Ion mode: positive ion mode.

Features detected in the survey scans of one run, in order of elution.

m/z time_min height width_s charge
636.635 15.16 4.2e1 6 -
101.010 15.16 4.1e1 23 -
540.559 15.16 3.3e1 4 -
506.257 15.16 1.4e1 8 -
113.968 15.16 1.3e1 4 -
109.518 15.16 1.3e1 8 -
490.432 15.16 1.2e1 6 -
554.556 15.17 3.7e1 3 -
648.642 15.17 3.1e1 10 -
256.912 15.17 2.5e1 4 -
602.556 15.17 2.5e1 6 -
611.635 15.17 1.9e1 5 -
500.517 15.17 1.1e1 5 -
665.643 15.17 9.1e0 4 -
284.913 15.18 5.3e1 8 -
588.545 15.18 3.4e1 4 -
117.960 15.18 3.0e1 11 -
621.630 15.18 2.1e1 4 -
654.587 15.18 1.1e1 4 -
526.524 15.19 3.8e1 11 -
614.562 15.19 2.4e1 3 -
577.542 15.19 2.1e1 5 -
528.560 15.19 1.7e1 3 -
521.480 15.19 1.5e1 6 -
629.577 15.19 1.4e1 4 -
493.451 15.19 1.1e1 6 -
560.521 15.20 3.3e1 8 -
658.615 15.20 2.6e1 6 -
533.478 15.20 2.1e1 4 -
111.681 15.20 1.3e1 4 -
223.989 15.20 5.4e1 6 -
594.593 15.20 4.5e1 10 -
622.620 15.20 4.0e1 5 -
508.489 15.20 3.8e1 21 -
678.680 15.20 2.5e1 5 -
689.678 15.20 1.2e1 6 -
154.970 15.20 1.1e1 5 -
548.517 15.21 4.7e1 20 -
630.601 15.21 2.4e1 3 -
656.611 15.21 1.8e1 5 -
514.546 15.21 1.5e1 4 -
504.451 15.21 1.5e1 7 -
534.503 15.22 4.3e1 12 -
620.608 15.22 3.9e1 8 -
610.623 15.22 3.1e1 6 -
338.347 15.22 2.7e1 2 -
102.093 15.22 1.7e1 3 -
584.601 15.22 1.6e1 5 -
675.680 15.22 1.5e1 7 -
587.519 15.22 1.3e1 3 -
701.673 15.22 1.0e1 3 -
571.584 15.22 1.0e1 5 -
110.964 15.22 8.2e0 4 -
552.552 15.23 5.1e1 15 1
101.509 15.23 4.9e1 20 -
591.564 15.23 2.8e1 7 -
642.599 15.23 2.6e1 5 -
644.605 15.23 2.2e1 4 -
523.506 15.23 2.1e1 6 -
124.963 15.23 1.6e1 7 -
111.119 15.23 7.1e0 4 -
608.603 15.24 4.4e1 6 -
496.487 15.24 3.7e1 7 -
546.501 15.24 3.4e1 18 -
512.517 15.24 3.3e1 7 -
688.672 15.24 2.5e1 9 -
541.193 15.24 2.2e1 3 -
583.608 15.24 1.7e1 2 -
598.632 15.24 1.7e1 5 -
537.533 15.24 1.6e1 4 -
684.628 15.24 1.5e1 5 -
247.879 15.24 1.2e1 5 -
186.981 15.25 5.6e1 33 -
505.249 15.25 5.0e1 9 -
313.269 15.25 4.7e1 7 -
579.581 15.25 3.1e1 4 -
551.543 15.25 3.1e1 5 -
607.597 15.25 2.5e1 5 -
241.892 15.25 2.0e1 6 -
424.370 15.25 1.1e1 4 -
572.515 15.25 2.4e1 9 -
530.471 15.25 1.8e1 4 -
158.970 15.25 1.7e1 2 -
584.484 15.25 1.7e1 4 -
715.189 15.25 1.7e1 2 -
142.990 15.26 4.2e1 54 -
636.639 15.26 3.4e1 4 -
482.475 15.26 3.1e1 6 -
577.550 15.26 2.7e1 4 -
525.529 15.26 2.1e1 5 -
550.530 15.27 5.0e1 8 -
592.581 15.27 4.9e1 11 -
510.500 15.27 4.4e1 9 -
619.595 15.27 2.4e1 3 -
480.467 15.27 2.0e1 4 -
413.282 15.27 1.7e1 7 -
561.524 15.27 1.6e1 3 -
285.912 15.27 1.4e1 5 -
630.590 15.28 3.3e1 4 -
624.640 15.28 3.3e1 8 -
509.492 15.28 3.2e1 5 -
468.436 15.28 3.0e1 6 -
498.511 15.28 2.6e1 10 -
286.909 15.28 2.5e1 8 -
492.457 15.28 2.3e1 11 -
595.609 15.28 2.2e1 8 -
584.612 15.28 2.0e1 7 -
156.994 15.28 1.8e1 10 -
536.520 15.29 6.0e1 7 -
616.583 15.29 3.1e1 9 -
593.574 15.29 2.8e1 8 -
649.639 15.29 2.8e1 7 -
651.645 15.29 2.2e1 4 -
454.428 15.29 2.0e1 3 -
716.702 15.29 1.3e1 4 -
676.668 15.30 2.6e1 7 -
617.586 15.30 2.1e1 5 -
541.192 15.30 2.0e1 6 -
103.958 15.30 1.8e1 12 -
542.574 15.30 1.7e1 6 -
145.953 15.31 4.3e1 4 -
658.617 15.31 3.2e1 3 -
482.465 15.31 2.9e1 7 -
114.014 15.31 2.8e1 20 -
102.128 15.31 1.2e1 5 -
485.484 15.31 1.2e1 6 -
505.457 15.31 1.1e1 5 -
128.954 15.31 8.1e0 4 -
564.540 15.31 6.0e1 9 -
510.491 15.31 4.9e1 7 -
138.981 15.31 4.7e1 17 -
604.585 15.31 3.8e1 8 -
634.631 15.31 3.5e1 8 -
533.485 15.31 1.7e1 6 -
704.706 15.31 1.5e1 5 -
599.530 15.31 1.4e1 5 -
580.581 15.32 4.9e1 20 -
632.610 15.32 4.7e1 10 -
594.585 15.32 4.6e1 7 -
256.915 15.32 2.2e1 2 -
582.198 15.32 1.5e1 3 -
223.991 15.33 4.8e1 9 -
313.272 15.33 4.7e1 9 -
568.570 15.33 4.6e1 4 -
165.992 15.33 4.3e1 19 -
593.271 15.33 2.7e1 5 -
535.496 15.33 2.4e1 5 -
563.534 15.33 2.3e1 4 -
506.251 15.33 1.4e1 5 -
481.320 15.33 1.4e1 4 -
111.282 15.33 7.7e0 2 -
567.558 15.34 2.7e1 4 -
110.018 15.34 2.6e1 18 -
478.443 15.34 1.4e1 5 -
713.654 15.34 1.1e1 5 -
578.566 15.35 5.4e1 16 -
186.976 15.35 4.8e1 5 -
560.512 15.35 4.2e1 9 -
632.599 15.35 3.5e1 6 -
621.603 15.35 2.6e1 13 -
523.499 15.35 2.6e1 6 -
286.903 15.35 2.4e1 3 -
156.991 15.35 2.0e1 5 -
394.353 15.35 9.4e0 5 -
163.987 15.35 9.0e0 5 -
552.553 15.36 5.1e1 3 -
145.957 15.36 4.8e1 12 -
510.502 15.36 4.8e1 6 -
582.595 15.36 3.6e1 8 -
676.677 15.36 2.6e1 3 -
167.988 15.36 2.2e1 7 -
125.972 15.36 2.2e1 9 -
102.509 15.36 1.3e1 10 -
508.271 15.36 1.5e1 6 -
484.382 15.36 1.2e1 7 -
178.990 15.36 1.0e1 6 -
115.966 15.37 5.8e1 14 -
646.614 15.37 4.5e1 5 -
284.908 15.37 4.3e1 5 -
607.596 15.37 2.9e1 4 -
506.475 15.37 2.6e1 5 -
595.592 15.37 2.4e1 9 -
547.499 15.37 2.2e1 4 -
540.543 15.38 5.6e1 3 -
566.558 15.38 5.5e1 11 -
586.526 15.38 3.6e1 8 -
546.492 15.38 3.2e1 3 -
146.980 15.38 2.8e1 6 -
644.605 15.38 2.7e1 4 -
553.555 15.38 2.5e1 5 -
700.672 15.38 2.2e1 4 -
500.522 15.38 1.4e1 5 -
485.493 15.38 1.0e1 4 -
596.609 15.39 4.4e1 8 -
610.624 15.39 3.9e1 3 1
537.522 15.39 3.6e1 11 -
609.605 15.39 2.6e1 8 -
100.957 15.39 2.3e1 6 -
256.915 15.39 2.2e1 5 -
706.718 15.39 1.7e1 5 -
456.460 15.39 1.1e1 7 -
538.534 15.40 6.1e1 11 -
512.516 15.40 4.3e1 3 -
567.569 15.40 2.4e1 4 -
561.523 15.40 2.1e1 5 -
601.546 15.40 1.9e1 6 -
509.492 15.40 1.8e1 4 -
634.617 15.41 3.8e1 3 -
338.341 15.41 3.1e1 4 -
630.594 15.41 3.1e1 7 -
690.680 15.41 2.4e1 7 -
465.254 15.41 2.4e1 2 -
665.694 15.41 2.0e1 6 -
559.491 15.41 1.3e1 7 -
170.102 15.41 8.1e0 3 -
522.504 15.42 5.5e1 16 1
578.558 15.42 5.3e1 3 -
244.889 15.42 2.6e1 7 -
718.725 15.42 1.4e1 5 -
506.468 15.42 3.7e1 9 -
633.617 15.42 2.7e1 6 -
504.448 15.42 2.0e1 4 -
927.219 15.42 2.0e1 5 -
670.621 15.42 1.8e1 6 -
570.480 15.43 2.9e1 5 -
512.511 15.44 4.8e1 6 -
223.987 15.44 3.7e1 7 -
560.514 15.44 3.6e1 5 -
507.260 15.44 3.1e1 9 -
595.598 15.44 2.9e1 6 -
480.455 15.44 2.7e1 7 -
677.658 15.44 2.2e1 4 -
484.494 15.44 2.1e1 5 -
539.547 15.44 2.0e1 4 -
136.024 15.44 1.5e1 6 -
486.503 15.44 1.1e1 3 -
591.565 15.45 3.2e1 6 -
686.660 15.45 2.7e1 6 -
505.252 15.45 2.5e1 3 -
691.672 15.45 2.0e1 5 -
573.515 15.45 1.9e1 6 -
453.785 15.46 3.3e1 3 -
494.464 15.46 3.3e1 10 -
117.961 15.46 2.6e1 12 -
654.586 15.46 2.4e1 4 -
612.634 15.46 2.4e1 4 -
511.501 15.46 2.1e1 5 -
698.646 15.46 1.8e1 4 -
519.458 15.46 1.0e1 4 -
520.485 15.47 4.4e1 36 -
664.670 15.47 3.2e1 3 -
553.544 15.47 3.2e1 3 -
672.644 15.47 2.8e1 7 -
465.265 15.47 1.9e1 5 -
615.572 15.47 1.9e1 5 -
105.953 15.47 1.6e1 5 -
183.961 15.47 1.3e1 8 -
102.505 15.47 1.0e1 7 -
546.496 15.47 3.6e1 7 -
600.545 15.47 3.5e1 5 -
575.534 15.47 2.7e1 4 -
532.487 15.47 2.6e1 6 -
661.646 15.47 2.4e1 8 -
182.191 15.47 2.0e1 4 -
492.458 15.47 1.8e1 7 -
383.280 15.47 1.0e1 6 -
594.592 15.48 5.7e1 12 -
597.605 15.48 2.8e1 5 -
692.691 15.48 2.7e1 10 -
617.579 15.48 2.5e1 5 -
587.532 15.48 1.9e1 8 -
646.621 15.49 4.1e1 5 -
563.535 15.49 2.9e1 4 -
656.612 15.49 2.8e1 6 -
336.321 15.49 1.1e1 8 -
605.587 15.50 3.3e1 5 -
635.630 15.50 3.1e1 7 -
672.631 15.50 3.1e1 4 -
629.574 15.50 2.0e1 8 -
286.905 15.50 1.9e1 5 -
380.336 15.50 1.3e1 5 -
399.293 15.50 1.1e1 5 -
469.450 15.50 9.1e0 3 -
591.555 15.51 2.6e1 2 -
689.670 15.51 2.2e1 5 -
714.691 15.51 2.1e1 7 -
466.419 15.52 2.0e1 3 -
113.971 15.52 1.0e1 7 -
574.531 15.53 5.1e1 5 -
588.549 15.53 4.7e1 17 -
634.623 15.53 4.7e1 6 -
581.589 15.53 2.9e1 5 -
561.526 15.53 2.8e1 4 -
514.527 15.53 1.8e1 10 -
541.553 15.53 1.8e1 4 -
510.498 15.53 4.9e1 6 -
526.539 15.53 4.1e1 2 -
560.511 15.53 3.8e1 4 -
645.606 15.53 3.2e1 4 -
609.616 15.53 3.1e1 3 -
611.618 15.53 2.6e1 6 -
182.193 15.53 2.4e1 4 -
663.449 15.53 1.3e1 3 -
590.560 15.54 5.2e1 12 -
496.491 15.54 3.7e1 5 -
679.666 15.54 2.1e1 6 -
633.607 15.55 3.6e1 6 -
498.494 15.55 3.1e1 7 -
509.500 15.55 2.4e1 4 -
101.012 15.55 2.3e1 7 -
648.633 15.56 5.6e1 3 -
548.513 15.56 5.5e1 5 -
577.546 15.56 4.1e1 4 -
508.489 15.56 3.7e1 3 -
676.672 15.56 3.5e1 5 -
600.554 15.56 2.9e1 5 -
704.695 15.56 2.8e1 3 -
100.961 15.56 1.7e1 2 -
522.495 15.57 5.3e1 10 -
574.521 15.57 4.6e1 6 -
652.673 15.57 4.1e1 4 -
521.491 15.57 2.3e1 3 -
690.686 15.57 2.3e1 3 -
594.581 15.58 5.5e1 4 1
245.883 15.58 5.4e1 3 -
145.958 15.58 4.2e1 19 -
553.550 15.58 4.1e1 9 -
591.568 15.58 3.6e1 7 -
649.646 15.58 3.1e1 9 -
579.558 15.58 2.9e1 2 -
559.492 15.58 1.7e1 6 -
746.550 15.58 1.0e1 6 -
618.598 15.58 5.5e1 17 -
715.184 15.58 2.2e1 5 -
140.966 15.58 1.9e1 4 -
732.726 15.58 1.7e1 3 -
182.965 15.59 4.7e1 10 -
638.646 15.59 4.2e1 6 -
637.638 15.59 2.7e1 3 -
659.632 15.59 2.4e1 6 -
554.566 15.60 6.0e1 6 -
650.660 15.60 4.9e1 7 -
596.606 15.60 4.7e1 4 -
526.524 15.60 4.0e1 4 -
146.980 15.60 3.2e1 8 -
453.789 15.60 2.6e1 4 -
668.614 15.60 2.0e1 4 -
677.674 15.60 1.9e1 3 -
627.566 15.60 1.5e1 3 -
540.552 15.61 5.9e1 15 -
407.336 15.61 4.3e1 3 -
511.506 15.61 2.6e1 7 -
497.491 15.61 2.4e1 5 -
542.574 15.61 2.0e1 5 -
588.545 15.62 5.1e1 9 -
602.562 15.62 4.7e1 19 -
484.484 15.62 2.9e1 10 -
647.628 15.62 2.8e1 3 -
525.511 15.62 2.3e1 6 -
696.674 15.62 1.7e1 4 -
495.467 15.62 1.5e1 6 -
105.954 15.62 1.2e1 3 -
582.594 15.63 4.5e1 2 -
508.481 15.63 3.6e1 5 -
539.534 15.63 3.4e1 9 -
651.664 15.63 2.4e1 7 -
422.383 15.63 1.1e1 5 -
568.578 15.64 5.7e1 8 -
597.618 15.64 2.7e1 5 -
690.694 15.64 2.6e1 3 -
570.484 15.64 2.2e1 3 -
391.287 15.64 1.6e1 7 -
136.021 15.64 1.4e1 3 -
505.245 15.64 1.3e1 5 -
622.620 15.64 6.0e1 11 -
574.526 15.64 4.7e1 4 -
609.616 15.64 4.2e1 3 -
633.623 15.64 3.0e1 4 -
623.634 15.64 2.8e1 9 -
165.988 15.64 2.7e1 10 -
518.468 15.64 2.4e1 3 -
401.284 15.64 2.0e1 4 -
724.658 15.64 1.7e1 4 -
313.262 15.65 4.5e1 5 -
115.963 15.65 3.6e1 5 -
572.517 15.65 2.8e1 8 -
100.958 15.65 2.2e1 8 -
101.963 15.65 1.3e1 3 -
632.605 15.66 5.1e1 13 -
614.564 15.66 4.5e1 4 -
628.578 15.66 3.6e1 5 -
507.273 15.66 3.5e1 8 -
284.913 15.66 3.1e1 11 -
927.249 15.66 2.0e1 4 -
748.737 15.66 1.3e1 4 -
117.958 15.66 1.2e1 4 -
672.649 15.67 2.7e1 5 -
286.908 15.67 1.4e1 5 -
112.088 15.67 1.1e1 3 -
636.642 15.68 5.2e1 17 -
